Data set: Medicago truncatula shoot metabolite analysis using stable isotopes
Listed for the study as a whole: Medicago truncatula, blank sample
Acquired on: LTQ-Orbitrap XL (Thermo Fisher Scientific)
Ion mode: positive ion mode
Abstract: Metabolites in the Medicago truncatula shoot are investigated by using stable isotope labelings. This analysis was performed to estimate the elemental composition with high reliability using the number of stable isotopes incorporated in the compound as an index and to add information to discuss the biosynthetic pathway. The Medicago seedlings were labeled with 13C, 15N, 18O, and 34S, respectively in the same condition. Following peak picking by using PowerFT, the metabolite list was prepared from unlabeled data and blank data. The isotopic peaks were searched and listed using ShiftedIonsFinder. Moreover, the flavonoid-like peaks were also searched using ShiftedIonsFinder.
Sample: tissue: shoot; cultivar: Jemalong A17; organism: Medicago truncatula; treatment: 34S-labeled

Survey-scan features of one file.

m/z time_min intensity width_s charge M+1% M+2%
532.187 12.32 1.0e5 16 1 19 -
215.066 12.35 2.7e5 10 1 9 -
436.342 12.35 2.4e5 224 1 30 -
371.315 12.35 1.5e5 1773 - - -
406.170 12.35 1.3e5 8 - - -
132.104 12.38 1.8e5 12 - - -
346.161 12.38 1.8e5 8 - - -
132.106 12.38 1.6e5 10 - - -
132.098 12.38 1.5e5 12 - - -
132.097 12.38 1.2e5 10 - - -
358.113 12.38 1.0e5 8 - - -
176.092 12.42 2.5e5 10 - - -
384.223 12.45 1.0e5 10 - - -
121.065 12.49 5.0e5 10 1 9 -
264.034 12.49 1.4e5 10 - - -
664.229 12.52 2.5e5 28 1 20 -
166.072 12.52 9.9e4 10 - - -
116.528 12.52 9.5e4 10 - - -
136.062 12.55 1.2e5 8 - - -
305.087 12.62 4.9e5 10 1 14 -
327.068 12.62 2.8e5 8 - - -
237.087 12.62 2.6e5 10 1 13 -
143.034 12.62 1.3e5 10 - - -
166.554 12.65 2.9e5 12 2 13 -
337.080 12.65 1.5e5 14 1 11 -
527.231 12.65 1.1e5 8 - - -
666.245 12.68 3.3e5 10 1 29 -
388.181 12.68 3.3e5 10 1 14 -
649.218 12.68 2.3e5 10 1 30 -
393.136 12.68 2.1e5 10 1 15 -
671.200 12.68 1.7e5 10 1 24 -
371.155 12.68 1.2e5 10 - - -
344.086 12.68 1.0e5 10 - - -
645.182 12.72 4.7e5 8 1 19 -
322.599 12.72 1.8e5 8 - - -
643.186 12.72 1.6e5 8 - - -
348.129 12.72 1.6e5 10 - - -
217.107 12.75 1.9e5 10 1 11 -
344.097 12.75 1.3e5 8 - - -
182.092 12.75 9.4e4 10 - - -
267.097 12.78 2.8e5 8 - - -
203.139 12.78 2.2e5 10 - - -
239.102 12.78 1.5e5 8 - - -
190.071 12.86 1.6e5 11 - - -
189.123 12.86 1.2e5 10 - - -
152.057 12.89 1.5e5 8 - - -
298.186 12.93 2.3e5 10 - - -
155.046 12.93 1.1e5 10 - - -
258.145 12.96 2.5e5 10 1 12 -
296.170 12.96 2.2e5 28 1 14 -
273.094 12.99 4.9e5 30 1 11 -
381.187 12.99 3.7e5 14 1 13 -
284.134 12.99 2.7e5 14 1 13 -
289.089 12.99 1.7e5 10 1 9 -
468.153 13.02 6.2e5 8 1 20 -
168.088 13.02 5.3e5 8 1 7 -
268.139 13.02 4.2e5 30 1 12 -
261.144 13.06 3.2e5 10 1 11 -
425.139 13.06 1.1e5 8 - - -
160.108 13.09 4.9e5 10 - - -
240.134 13.09 2.8e5 8 - - -
216.086 13.09 1.4e5 10 - - -
251.112 13.09 1.0e5 25 1 12 -
237.087 13.13 5.6e5 10 1 13 -
232.980 13.13 1.4e5 134 - - -
314.182 13.13 9.7e4 17 1 19 -
335.131 13.13 9.7e4 16 - - -
203.139 13.16 3.4e5 9 1 9 -
175.086 13.19 1.6e5 9 - - -
199.108 13.19 1.1e5 11 - - -
189.123 13.22 3.2e5 9 1 7 -
282.154 13.24 5.5e5 15 1 12 -
133.061 13.24 4.4e5 107 - - -
272.124 13.24 2.3e5 16 1 16 -
196.154 13.24 1.3e5 13 - - -
229.107 13.24 1.2e5 13 - - -
167.013 13.28 3.4e5 87 - - -
402.197 13.28 2.3e5 11 1 18 -
306.106 13.28 2.3e5 13 - - -
781.261 13.28 1.8e5 14 1 30 10
798.287 13.28 1.8e5 14 1 30 11
328.082 13.31 3.7e5 7 1 13 -
144.048 13.31 3.3e5 7 - - -
390.053 13.31 1.2e5 7 - - -
803.243 13.31 1.2e5 14 1 33 -
307.122 13.31 1.1e5 7 - - -
410.107 13.31 1.1e5 14 2 35 -
174.055 13.34 4.6e5 9 1 11 -
348.129 13.34 2.8e5 7 1 16 -
542.119 13.34 1.5e5 9 1 15 -
279.044 13.34 1.3e5 14 - - -
320.109 13.37 3.5e5 11 1 12 -
194.117 13.37 1.1e5 21 - - -
133.061 13.40 4.0e5 28 - - -
254.161 13.40 1.2e5 10 - - -
298.149 13.43 2.0e5 10 1 11 -
206.102 13.43 1.1e5 10 - - -
303.105 13.43 1.1e5 10 - - -
322.128 13.47 6.0e5 8 1 18 -
151.549 13.50 2.8e5 6 2 34 -
470.031 13.50 1.8e5 12 1 16 -
282.155 13.54 5.6e5 10 1 11 -
310.186 13.54 4.6e5 8 1 16 -
265.128 13.54 1.4e5 14 1 14 -
312.201 13.54 1.1e5 10 - - -
289.126 13.57 6.4e5 16 1 11 -
267.144 13.57 5.6e5 18 1 12 -
375.159 13.57 1.3e5 10 2 36 -
264.104 13.57 1.1e5 14 2 20 -
374.151 13.57 9.6e4 8 - - -
467.210 13.60 5.3e5 8 1 18 -
307.070 13.60 4.2e5 14 1 10 -
172.062 13.60 4.1e5 12 2 15 -
529.180 13.60 4.0e5 8 1 17 -
498.139 13.60 1.9e5 8 1 16 -
546.170 13.60 1.8e5 10 1 23 -
469.186 13.60 1.7e5 8 - - -
489.192 13.60 1.5e5 8 - - -
267.082 13.60 1.2e5 12 - - -
322.034 13.60 1.1e5 12 - - -
313.087 13.60 1.1e5 12 1 12 -
468.153 13.60 9.6e4 8 - - -
145.049 13.63 3.8e5 22 - - -
285.083 13.63 2.8e5 10 1 9 -
324.060 13.63 1.1e5 16 - - -
284.170 13.70 3.4e5 16 1 13 -
105.091 13.70 2.5e5 16 - - -
364.123 13.70 2.0e5 12 - - -
190.071 13.70 1.5e5 12 - - -
290.086 13.73 1.1e5 8 - - -
460.155 13.77 2.7e5 12 1 20 -
458.159 13.77 1.7e5 12 - - -
305.120 13.81 5.6e5 11 - - -
300.108 13.81 5.2e5 15 1 14 -
328.196 13.81 4.2e5 13 1 16 -
438.143 13.81 3.5e5 9 - - -
102.034 13.81 3.1e5 99 - - -
100.112 13.81 2.5e5 11 - - -
300.165 13.81 2.1e5 11 - - -
138.055 13.81 1.7e5 15 1 9 -
319.136 13.81 1.1e5 13 - - -
153.041 13.84 5.4e5 9 1 6 10
269.088 13.84 4.2e5 9 1 10 -
383.131 13.84 3.1e5 11 1 14 -
372.129 13.84 2.4e5 9 - - -
211.071 13.84 2.0e5 15 1 9 -
158.081 13.84 1.8e5 11 - - -
291.070 13.84 1.6e5 9 - - -
320.134 13.84 1.2e5 9 - - -
342.116 13.84 1.1e5 9 - - -
217.155 13.88 2.9e5 9 - - -
298.186 13.92 4.2e5 18 1 14 -
270.155 13.92 3.8e5 22 1 13 -
166.554 13.92 1.2e5 22 - - -
306.120 13.92 1.0e5 11 - - -
286.140 13.95 2.4e5 15 1 12 -
325.113 13.95 1.2e5 11 - - -
222.079 13.95 1.1e5 9 - - -
468.153 13.95 1.1e5 9 - - -
347.095 13.95 1.0e5 11 - - -
263.086 13.99 3.8e5 11 1 13 -
372.150 13.99 1.6e5 11 - - -
377.105 13.99 1.2e5 11 - - -
354.176 14.03 1.6e5 9 - - -
261.090 14.03 1.4e5 11 - - -
328.160 14.03 1.2e5 13 1 12 -
308.134 14.06 5.3e5 11 1 15 -
313.089 14.06 2.8e5 11 1 13 -
336.165 14.06 1.0e5 11 - - -
202.986 14.10 1.0e5 13 - - -
144.048 14.17 3.2e5 6 - - -
297.108 14.17 1.3e5 11 1 13 -
312.129 14.21 6.4e5 10 1 14 -
263.096 14.21 2.8e5 8 1 9 -
317.084 14.21 2.1e5 12 1 11 -
249.060 14.21 1.5e5 10 - - -
160.554 14.21 1.0e5 10 - - -
166.086 14.24 5.1e5 22 - - -
342.139 14.24 2.1e5 10 - - -
347.095 14.24 1.1e5 10 - - -
315.641 14.24 1.1e5 10 - - -
333.513 14.24 1.1e5 8 - - -
307.102 14.24 9.7e4 10 - - -
320.109 14.27 1.7e5 10 - - -
143.034 14.27 1.3e5 12 - - -
281.113 14.27 1.2e5 10 - - -
171.149 14.31 4.4e5 62 - - -
305.087 14.31 4.3e5 10 1 15 -
391.087 14.31 3.8e5 12 1 17 -
247.091 14.31 2.9e5 8 1 11 -
245.095 14.31 1.6e5 8 - - -
192.534 14.31 1.3e5 10 2 17 -
181.026 14.31 1.1e5 10 - - -
172.020 14.31 1.1e5 10 - - -
389.039 14.31 1.1e5 10 - - -
379.157 14.31 9.4e4 8 - - -
438.143 14.34 9.5e4 8 - - -
386.166 14.37 1.4e5 10 1 16 -
452.176 14.41 3.5e5 12 1 20 -
185.544 14.41 3.0e5 10 2 15 -
111.044 14.41 2.9e5 10 - - -
273.097 14.41 2.8e5 10 1 12 -
255.086 14.41 2.4e5 10 1 14 -
336.165 14.41 2.3e5 10 1 13 -
181.073 14.41 1.4e5 8 - - -
361.139 14.41 1.3e5 8 - - -
375.060 14.41 1.3e5 10 - - -
317.182 14.41 9.7e4 10 - - -
219.097 14.44 1.1e5 8 - - -
457.132 14.44 1.0e5 12 - - -
219.134 14.44 9.8e4 10 - - -
325.089 14.47 1.1e5 10 - - -
305.077 14.51 3.2e5 11 1 16 -
269.124 14.51 2.5e5 11 1 12 -
131.129 14.55 1.5e5 9 - - -
171.149 14.58 4.4e5 44 - - -
102.034 14.58 3.3e5 71 - - -
348.147 14.58 1.6e5 9 - - -
390.176 14.58 1.6e5 11 - - -
467.187 14.58 1.2e5 10 - - -
325.186 14.58 9.7e4 19 - - -
195.088 14.62 4.0e5 61 - - -
167.013 14.62 3.9e5 116 1 6 -
120.080 14.62 3.5e5 10 - - -
588.216 14.62 2.6e5 13 1 22 -
133.061 14.65 4.3e5 44 - - -
102.055 14.65 2.9e5 336 - - -
313.089 14.68 4.5e5 10 1 11 -
470.187 14.68 1.0e5 10 - - -
166.069 14.68 9.5e4 11 - - -
456.186 14.71 6.5e5 7 1 24 -
289.092 14.71 2.0e5 11 - - -
494.186 14.71 1.4e5 9 - - -
325.113 14.71 1.3e5 9 - - -
342.116 14.71 1.2e5 20 - - -
219.070 14.71 1.1e5 9 - - -
166.089 14.75 5.7e5 11 1 6 65
331.165 14.75 5.5e5 7 1 17 -
166.080 14.75 5.3e5 7 1 11 7
166.092 14.75 5.2e5 9 1 6 80
421.168 14.75 5.2e5 9 1 16 -
149.060 14.75 4.9e5 9 1 9 -
166.078 14.75 4.5e5 9 - - -
166.082 14.75 4.5e5 9 1 13 9
166.091 14.75 4.3e5 9 1 8 86
462.233 14.75 4.2e5 11 1 21 -
103.054 14.75 3.2e5 7 - - -
166.099 14.75 2.9e5 7 - - -
166.096 14.75 2.6e5 9 1 12 -
166.076 14.75 2.6e5 9 - - -
250.039 14.75 2.5e5 11 1 10 -
131.049 14.75 2.4e5 7 - - -
556.364 14.75 2.3e5 9 1 31 -
534.192 14.75 2.2e5 7 - - -
410.192 14.75 1.8e5 9 1 19 -
578.281 14.75 1.6e5 7 - - -
369.112 14.75 1.5e5 7 - - -
166.101 14.75 1.3e5 11 - - -
148.076 14.75 1.1e5 9 - - -
166.071 14.75 1.1e5 9 - - -
166.103 14.75 1.0e5 11 - - -
166.111 14.75 1.0e5 9 - - -
166.105 14.75 1.0e5 9 - - -
166.064 14.75 9.7e4 9 - - -
454.171 14.78 5.5e5 9 1 23 -
498.129 14.78 2.0e5 9 1 15 -
485.213 14.78 1.7e5 9 - - -
345.069 14.78 1.7e5 12 1 22 -
490.265 14.78 1.4e5 7 - - -
520.229 14.81 3.5e5 7 1 34 -
547.250 14.81 3.4e5 7 1 22 -
404.153 14.81 2.5e5 8 - - -
382.171 14.83 4.4e5 8 1 16 -
311.074 14.83 4.4e5 14 1 13 -
605.169 14.83 1.3e5 7 - - -
203.139 14.83 1.1e5 18 - - -
458.139 14.83 1.1e5 8 - - -
220.118 14.83 1.1e5 7 - - -
277.139 14.83 9.5e4 10 - - -
187.542 14.86 5.3e5 10 2 15 -
277.092 14.86 5.1e5 8 1 10 -
231.050 14.86 5.0e5 8 1 10 -
127.039 14.86 4.3e5 8 1 7 -
611.180 14.86 3.4e5 8 - - -
606.224 14.86 3.2e5 7 - - -
334.150 14.86 2.8e5 7 1 16 -
314.076 14.86 2.1e5 8 - - -
377.132 14.86 2.1e5 10 1 17 -
379.055 14.86 2.1e5 12 1 13 -
340.160 14.86 2.0e5 7 - - -
176.034 14.86 2.0e5 8 - - -
306.118 14.86 2.0e5 8 - - -
333.058 14.86 1.9e5 8 - - -
333.049 14.86 1.4e5 12 1 13 -
627.144 14.86 1.4e5 8 - - -
295.129 14.86 1.3e5 8 - - -
259.081 14.86 9.4e4 8 - - -
314.181 14.89 2.5e5 18 1 13 -
342.212 14.89 1.7e5 12 - - -
298.150 14.89 1.5e5 16 - - -
167.118 14.89 1.4e5 9 - - -
239.150 14.89 1.3e5 9 - - -
297.154 14.89 1.1e5 18 1 16 -
233.150 14.95 4.1e5 8 - - -
230.139 14.95 2.6e5 9 - - -
398.202 14.95 1.3e5 11 1 13 -
281.107 14.95 9.6e4 9 - - -
222.074 14.98 3.3e5 8 - - -
209.092 14.98 1.8e5 10 - - -
240.180 14.98 1.5e5 10 - - -
217.105 14.98 1.4e5 10 - - -
160.550 14.98 1.4e5 8 - - -
386.166 14.98 1.1e5 9 - - -
399.176 14.98 1.0e5 8 1 18 -
243.183 14.98 9.7e4 11 2 30 -
507.183 15.01 6.5e5 10 1 23 -
219.134 15.01 4.9e5 10 1 10 -
392.101 15.01 3.4e5 8 - - -
195.123 15.01 2.2e5 10 1 8 -
469.193 15.01 2.2e5 10 1 20 -
237.087 15.05 2.8e5 10 1 11 -
384.115 15.08 4.8e5 8 1 14 -
346.133 15.08 2.8e5 10 - - -
351.088 15.08 2.2e5 10 1 10 -
392.191 15.08 1.3e5 10 - - -
344.137 15.08 1.3e5 10 - - -
318.081 15.08 1.1e5 10 - - -
349.093 15.08 1.1e5 10 - - -
320.109 15.11 5.1e5 10 1 13 -
246.145 15.11 2.4e5 8 - - -
126.055 15.11 1.2e5 11 - - -
363.141 15.14 2.8e5 9 1 13 -
377.132 15.18 6.0e5 9 1 14 -
408.129 15.18 3.9e5 7 1 19 -
337.139 15.18 1.9e5 11 1 16 -
206.057 15.18 1.3e5 7 - - -
217.565 15.18 1.2e5 9 2 17 -
133.061 15.20 3.8e5 25 - - -
400.218 15.20 3.5e5 9 1 20 -
342.176 15.20 2.3e5 9 1 13 -
347.131 15.20 9.9e4 7 - - -
377.142 15.23 4.3e5 9 1 17 -
227.103 15.23 3.3e5 10 1 11 -
372.186 15.23 1.9e5 9 1 14 -
260.160 15.26 2.4e5 9 - - -
223.108 15.26 1.5e5 8 - - -
335.145 15.29 6.2e5 8 1 15 -
307.092 15.29 6.1e5 17 1 15 -
340.100 15.29 5.9e5 8 1 12 -
156.065 15.29 5.1e5 8 1 6 4
199.050 15.29 2.6e5 8 2 15 -
150.049 15.29 2.3e5 10 - - -
159.055 15.29 1.7e5 10 2 12 -
265.176 15.29 1.6e5 10 1 14 -
559.211 15.29 1.4e5 7 - - -
288.092 15.29 1.2e5 7 - - -
187.542 15.29 1.2e5 8 - - -
301.055 15.32 3.2e5 14 1 12 -
336.092 15.32 2.6e5 14 1 18 -
341.048 15.32 2.0e5 14 1 13 -
458.139 15.32 1.6e5 9 1 23 -
456.144 15.32 1.2e5 9 - - -
432.186 15.35 1.8e5 9 - - -
339.128 15.37 2.7e5 9 1 14 -
361.110 15.37 2.5e5 9 1 13 -
321.118 15.37 2.3e5 9 1 12 -
240.050 15.37 2.2e5 9 1 12 -
285.108 15.37 9.6e4 9 - - -
171.149 15.40 4.5e5 66 - - -
125.107 15.40 9.9e4 47 - - -
471.111 15.43 2.7e5 9 1 19 -
298.150 15.43 2.0e5 7 1 8 -
331.102 15.43 1.8e5 9 - - -
138.055 15.43 1.3e5 27 - - -
244.042 15.43 1.2e5 9 2 23 -
233.150 15.47 4.1e5 10 1 10 -
203.139 15.50 3.9e5 10 - - -
189.123 15.50 3.1e5 8 1 8 -
391.135 15.50 9.5e4 8 - - -
220.082 15.53 2.9e5 11 1 10 -
179.070 15.53 2.9e5 6 2 28 -
318.081 15.53 1.4e5 8 - - -
163.060 15.56 3.7e5 8 1 11 -
746.235 15.56 2.0e5 11 1 37 9
363.162 15.56 1.3e5 10 - - -
413.266 15.56 1.1e5 31 - - -
254.160 15.59 6.3e5 7 1 10 -
179.070 15.59 5.8e5 7 2 14 -
495.241 15.59 4.7e5 7 - - -
158.557 15.59 4.3e5 11 2 13 -
237.133 15.59 4.0e5 9 1 11 -
321.086 15.59 3.7e5 11 1 14 -
219.123 15.59 3.5e5 9 - - -
557.212 15.59 3.4e5 9 1 23 -
318.155 15.59 2.8e5 9 1 14 -
526.171 15.59 2.8e5 7 - - -
139.531 15.59 2.5e5 9 - - -
574.202 15.59 2.0e5 7 - - -
289.126 15.59 1.9e5 7 - - -
497.218 15.59 1.5e5 7 - - -
